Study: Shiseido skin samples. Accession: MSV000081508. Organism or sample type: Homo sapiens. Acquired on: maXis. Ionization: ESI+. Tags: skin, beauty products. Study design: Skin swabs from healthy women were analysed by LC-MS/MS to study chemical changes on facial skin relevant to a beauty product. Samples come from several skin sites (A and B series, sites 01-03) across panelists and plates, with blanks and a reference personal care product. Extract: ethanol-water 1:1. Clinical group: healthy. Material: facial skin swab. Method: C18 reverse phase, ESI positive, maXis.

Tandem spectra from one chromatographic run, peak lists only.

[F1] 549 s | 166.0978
{[125.082, 155],[166.096, 999]}

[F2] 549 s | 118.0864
{[81.959, 80],[118.088, 999]}

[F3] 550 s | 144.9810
{[103.956, 79],[121.964, 869],[123.961, 277],[144.979, 999]}

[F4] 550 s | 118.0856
{[113.194, 51],[118.085, 999]}

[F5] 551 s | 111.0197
{[109.021, 999]}

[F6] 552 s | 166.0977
{[82.067, 177],[116.951, 189],[124.081, 267],[125.082, 261],[166.101, 999]}

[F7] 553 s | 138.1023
{[94.071, 268],[138.103, 999]}

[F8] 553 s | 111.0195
{[89.001, 999]}

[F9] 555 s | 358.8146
{[130.925, 113],[190.904, 974],[208.915, 509],[208.953, 415],[230.072, 559],[261.153, 352],[281.241, 616],[314.034, 503],[357.198, 999]}

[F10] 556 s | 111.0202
{[109.021, 999]}

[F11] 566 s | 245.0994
{[124.091, 999],[167.141, 207],[227.121, 574]}

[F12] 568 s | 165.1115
{[106.052, 220],[121.077, 249],[124.088, 811],[148.085, 238],[165.109, 999]}

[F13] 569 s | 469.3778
{[109.102, 999],[115.143, 149],[161.034, 653],[206.892, 692],[216.919, 409],[239.249, 779],[247.853, 622],[264.899, 417],[272.977, 386],[287.171, 409],[300.880, 519],[303.136, 386],[332.839, 543],[337.117, 629],[345.818, 378],[396.899, 142]}

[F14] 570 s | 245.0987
{[122.097, 108],[124.086, 285],[245.097, 999]}

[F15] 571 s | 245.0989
{[107.962, 70],[109.051, 109],[124.083, 273],[179.979, 191],[203.129, 156],[245.099, 999]}

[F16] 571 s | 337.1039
{[90.978, 160],[166.053, 55],[221.115, 270],[277.141, 367],[335.175, 353],[335.225, 281],[337.101, 999]}

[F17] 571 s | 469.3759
{[104.970, 96],[117.965, 133],[133.086, 77],[151.955, 20],[190.900, 59],[268.813, 99],[271.212, 84],[289.211, 83],[303.886, 46],[332.826, 49],[337.097, 44],[345.237, 37],[367.102, 87],[394.715, 20],[430.404, 84],[441.797, 63],[446.904, 54],[451.794, 49],[467.213, 75],[469.378, 999]}

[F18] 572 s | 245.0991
{[107.968, 280],[124.094, 110],[245.102, 999]}

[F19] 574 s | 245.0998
{[162.106, 255],[163.061, 184],[199.989, 220],[245.103, 999]}

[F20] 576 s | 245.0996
{[107.971, 140],[124.086, 135],[175.950, 168],[245.100, 999]}

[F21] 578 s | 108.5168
{[107.962, 999]}

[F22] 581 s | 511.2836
{[140.970, 72],[142.938, 999],[160.955, 184],[216.921, 81],[226.971, 68],[253.240, 90],[254.253, 117],[273.932, 106],[284.821, 104],[284.954, 66],[310.027, 126],[353.167, 56],[379.191, 115],[444.917, 67],[469.375, 164],[487.697, 51],[509.257, 89],[509.447, 41],[509.526, 43],[511.285, 220]}

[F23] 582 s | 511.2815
{[142.939, 999],[147.055, 45],[158.964, 51],[160.949, 58],[206.892, 46],[210.154, 44],[253.267, 55],[255.242, 48],[271.274, 68],[282.275, 85],[299.308, 75],[308.013, 42],[509.499, 170],[511.283, 145]}

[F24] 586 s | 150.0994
{[80.948, 291],[101.063, 86],[150.101, 999]}

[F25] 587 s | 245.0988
{[107.076, 999],[124.079, 711],[175.972, 882],[176.060, 180],[176.113, 846],[189.091, 531],[227.114, 675],[233.992, 495]}

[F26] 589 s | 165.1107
{[80.949, 999],[124.092, 574],[126.080, 680]}

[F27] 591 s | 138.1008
{[97.078, 248],[110.068, 41],[138.103, 999]}

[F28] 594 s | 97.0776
{[96.085, 253],[97.077, 999]}

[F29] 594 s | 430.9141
{[90.975, 167],[158.972, 104],[226.949, 999],[258.975, 109],[294.949, 160],[298.016, 125],[300.802, 72],[304.864, 118],[344.970, 82],[362.924, 127],[429.264, 73]}

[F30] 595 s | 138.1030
{[137.090, 369],[137.111, 970],[138.063, 308],[138.102, 999],[138.150, 290]}
